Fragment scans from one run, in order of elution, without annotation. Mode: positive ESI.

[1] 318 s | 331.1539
**above 30% of base peak** 268.267	148.989
**5-30%** 331.158	329.313	329.277	279.184	269.268	192.186	173.102	135.115

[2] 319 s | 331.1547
**above 30% of base peak** 331.158	269.268	268.265	148.988
**5-30%** 329.318	329.208	313.228	311.224	167.000	115.117

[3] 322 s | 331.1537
**above 30% of base peak** 149.059	148.990
**5-30%** 301.160	295.228	166.998	157.121	155.106	150.064	149.013	105.034

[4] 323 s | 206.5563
**above 30% of base peak** 105.033
**5-30%** 197.006	195.051	194.973	171.111	164.983	160.990	150.979	101.055	83.053

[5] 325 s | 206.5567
**above 30% of base peak** 204.058	197.010	186.043	179.002	105.033	101.059
**5-30%** 198.016	195.034	160.990	99.042

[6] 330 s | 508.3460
**above 30% of base peak** 400.243	399.239
**5-30%** 505.313	399.194	388.204	301.101	191.144	173.130	171.104	125.095

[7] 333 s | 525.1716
**above 30% of base peak** 525.172
**5-30%** 523.327	523.293	397.221	351.718	269.125	267.197	175.111	167.141	129.091

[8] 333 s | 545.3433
**above 30% of base peak** 545.340	543.330	543.270	490.367	429.260	390.243	227.127
**5-30%** 543.363	413.263	369.242

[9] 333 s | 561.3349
**above 30% of base peak** 561.342	345.207	319.191
**5-30%** 559.321	527.355	524.359	419.240	413.228	261.153	249.150

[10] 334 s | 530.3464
**above 30% of base peak** 530.351
**5-30%** 495.323	411.246	307.130	280.164	257.112	223.129	215.129	133.104	116.080

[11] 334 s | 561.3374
**above 30% of base peak** 561.338	559.334	558.426	227.124
**5-30%** 345.206	260.128	224.147	207.093	157.104	125.102

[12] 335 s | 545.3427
**above 30% of base peak** 545.346
**5-30%** 543.319	509.342	501.605	429.266	387.246	371.211	337.244	281.114	121.065

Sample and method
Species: Homo sapiens
MS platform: maXis
Study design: Healthy volunteers wore silver-threaded (X-Static) and non-silver T-shirts in alternating phases over about 11 weeks. Skin swabs from armpits, chest and back, plus shirt swabs, were profiled by LC-MS/MS to see how silver clothing changes skin chemistry and microbiome.
Sample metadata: material: skin swab, upper back; clinical group: healthy; time: Week 9; method: reverse phase C18, positive ESI, Maxis Impact II
Dataset: Lululemon clothes study
MassIVE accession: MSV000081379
